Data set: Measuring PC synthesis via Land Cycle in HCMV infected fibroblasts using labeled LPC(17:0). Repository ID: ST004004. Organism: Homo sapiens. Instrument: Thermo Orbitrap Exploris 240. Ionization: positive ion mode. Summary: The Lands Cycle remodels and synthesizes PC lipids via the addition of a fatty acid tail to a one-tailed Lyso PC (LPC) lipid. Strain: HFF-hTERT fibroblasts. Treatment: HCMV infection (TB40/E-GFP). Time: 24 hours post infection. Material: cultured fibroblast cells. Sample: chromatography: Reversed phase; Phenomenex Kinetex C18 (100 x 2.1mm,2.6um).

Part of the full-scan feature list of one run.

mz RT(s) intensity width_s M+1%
783.6363 453 5.8e5 9 -
720.6091 453 4.0e5 8 -
1291.8607 454 9.8e5 4 59
603.5347 454 8.3e5 7 -
747.6276 454 4.3e5 5 -
1526.1150 455 7.0e5 5 -
564.5353 455 3.8e5 2 -
546.5243 455 7.9e5 4 -
1552.1337 455 6.7e5 8 -
1488.1033 455 6.7e5 2 101
821.5873 455 5.8e5 10 -
814.5350 456 6.7e5 2 -
1557.1629 456 6.0e5 4 -
562.5166 456 6.7e5 4 -
1510.1727 456 6.4e5 3 -
1513.1954 456 5.9e5 4 -
1539.1235 456 5.3e5 5 -
418.2587 456 4.6e5 8 -
839.6311 457 8.5e5 9 -
641.6553 457 7.8e5 4 -
796.0762 457 7.2e5 4 -
771.6364 457 4.8e5 7 -
798.0923 458 5.2e5 4 -
1577.1360 458 3.8e5 4 -
1554.1461 458 8.6e5 5 152
627.5349 458 6.2e5 4 -
1529.1326 459 7.9e5 12 -
1537.1054 459 7.8e5 3 -
734.5968 459 6.0e5 12 -
643.5704 459 5.4e5 8 -
818.5722 459 3.9e5 4 -
824.5566 459 5.3e5 6 -
1514.1119 460 4.1e5 4 -
833.5862 461 6.1e5 5 -
838.5561 461 4.2e5 4 -
578.5312 461 5.0e5 3 -
812.5435 461 4.3e5 4 -
654.6570 462 9.4e5 3 -
806.6061 462 8.8e5 7 -
1500.1032 462 8.0e5 5 87
392.2878 462 7.7e5 113 -
1540.1306 462 7.3e5 8 64
1523.1808 462 7.2e5 5 -
848.6162 462 6.7e5 10 -
860.6164 462 6.7e5 9 69
853.6473 462 6.5e5 5 -
596.5679 462 4.1e5 5 -
1528.1325 462 9.8e5 7 -
1534.1722 462 8.7e5 5 124
1542.1447 462 8.7e5 4 120
1486.0845 462 8.6e5 4 77
778.5364 462 8.0e5 5 -
1539.2112 462 7.7e5 7 123
833.6745 462 7.2e5 5 -
842.5910 462 6.9e5 4 -
338.3419 462 5.9e5 8 -
209.1173 462 4.8e5 5 -
1131.7571 463 7.0e5 3 -
821.6248 464 7.0e5 10 -
786.0920 464 6.4e5 2 -
1577.2248 464 4.4e5 8 -
1434.0905 464 5.5e5 4 -
823.6692 464 4.0e5 10 -
817.5889 465 6.4e5 5 -
783.6083 465 8.6e5 13 -
1560.1928 466 8.9e5 8 -
1481.1680 466 7.9e5 4 89
841.6483 466 7.9e5 9 65
1151.8140 466 7.2e5 4 -
1499.1212 466 3.2e5 4 -
800.1020 467 5.4e5 5 -
842.5909 467 4.6e5 7 -
864.5698 467 7.8e5 12 62
799.0990 468 6.4e5 10 -
818.5910 469 5.5e5 6 -
869.6011 469 6.7e5 8 -
705.5589 469 6.5e5 7 -
413.2663 469 5.8e5 2 -
832.2410 469 4.9e5 4 -
725.5852 469 4.9e5 4 -
1194.8186 470 5.4e5 4 77
797.0848 470 5.1e5 5 -
806.5685 470 4.8e5 4 -
1526.1470 470 3.3e5 7 -
742.5349 470 7.2e5 5 61
792.5901 470 4.1e5 7 -
536.5396 471 7.0e5 5 -
863.6350 471 5.1e5 13 -
580.5466 472 3.3e5 3 -
641.6553 472 2.6e5 4 -
570.5088 472 2.5e5 4 -
772.5231 472 2.3e5 2 -
1145.0025 472 2.2e5 2 -
654.6027 472 1.9e5 5 -
798.5429 473 9.7e5 5 53
404.2065 473 2.5e5 4 -
793.0990 473 2.4e5 9 -
853.6468 473 2.2e5 4 -
1159.9290 473 6.2e5 3 48
613.5151 473 6.1e5 4 35
1110.7896 473 4.4e5 4 -
600.5196 473 4.0e5 5 -
844.6062 473 3.6e5 9 42
823.6014 474 7.2e5 10 -
510.5239 474 3.5e5 4 -
690.5432 475 7.8e5 5 -
862.6320 475 7.0e5 13 -
569.4772 475 6.4e5 4 -
607.4334 475 6.1e5 4 -
1522.1156 475 4.7e5 6 99
835.6688 475 3.2e5 3 -
1521.1065 475 2.8e5 4 -
802.5759 475 2.3e5 5 -
745.5620 475 2.2e5 6 -
824.6697 475 2.1e5 4 -
714.5407 475 1.9e5 3 -
1498.1210 475 5.0e5 4 85
1158.7830 475 4.9e5 4 70
1356.9102 475 4.8e5 3 107
1554.1429 475 4.4e5 4 -
851.6339 475 3.5e5 14 -
1137.8044 475 3.3e5 5 -
871.6892 475 2.8e5 4 -
1532.1585 475 2.8e5 2 -
809.6219 475 2.7e5 12 -
1543.1484 475 2.6e5 3 -
692.5585 476 7.5e5 4 55
588.5322 476 7.0e5 4 57
667.6712 476 6.5e5 5 64
968.7009 476 6.3e5 4 46
1520.1705 476 2.8e5 2 -
1492.1305 476 9.9e5 4 90
1539.1192 476 5.3e5 5 110
1559.1794 476 2.1e5 4 -
858.5220 476 1.6e5 4 -
1144.7698 477 6.8e5 4 54
1514.1139 477 6.6e5 3 84
758.6504 477 4.8e5 3 -
1541.1384 477 3.7e5 4 -
819.6089 477 3.4e5 8 -
1544.1605 477 3.3e5 5 -
1508.1631 477 2.9e5 2 -
836.5440 477 1.9e5 4 -
847.6899 478 6.0e5 5 -
790.5325 478 5.1e5 6 61
1387.8778 478 3.0e5 3 101
1565.1345 478 2.2e5 3 -
808.6641 478 7.4e5 6 -
850.6316 478 5.0e5 7 -
818.6022 478 3.9e5 7 -
1170.7836 478 3.8e5 5 53
313.2738 478 3.2e5 3 -
739.6002 478 2.2e5 9 -
642.6026 479 9.8e5 4 49
563.4646 479 8.4e5 4 -
1148.8031 479 6.0e5 4 72
1535.1852 479 3.1e5 6 -
860.6145 479 2.8e5 12 -
1073.8548 479 2.3e5 4 -
699.2558 479 2.0e5 8 -
800.5569 479 7.7e5 6 -
523.5193 480 4.2e5 4 -
844.6665 480 2.8e5 9 -
852.5704 480 2.0e5 6 -
742.5732 481 6.5e5 15 -
1576.2261 481 5.4e5 3 92
818.5660 481 5.3e5 6 61
736.6121 481 4.0e5 11 -
855.6632 481 3.7e5 6 -
531.4444 481 3.5e5 18 -
771.6527 481 3.4e5 3 -
896.5786 481 2.9e5 5 -
624.6401 481 2.7e5 3 -
872.5684 481 2.3e5 7 -
806.1061 481 2.2e5 7 -
718.5383 481 2.1e5 6 -
754.5377 481 2.1e5 6 -
680.6188 481 1.6e5 21 -
794.5681 481 9.1e5 9 -
826.5742 481 5.2e5 9 49
764.6385 481 2.6e5 10 -
888.6471 481 2.6e5 11 68
784.6661 481 2.4e5 4 -
800.1078 482 3.6e5 9 -
596.5245 482 2.9e5 7 -
861.6164 482 2.1e5 9 -
831.6944 482 1.8e5 7 -
601.4819 482 1.6e5 7 -
279.1591 482 1.3e5 4 -
811.1006 483 9.1e5 6 -
895.5760 483 5.5e5 8 -
843.6627 483 3.8e5 14 -
812.5424 483 3.6e5 32 -
743.5776 483 3.2e5 11 -
574.5558 483 2.6e5 6 -
776.5439 483 2.5e5 6 -
781.5930 483 2.5e5 2 -
809.6510 483 2.4e5 6 -
866.5887 483 1.9e5 4 -
592.5661 483 1.9e5 3 -
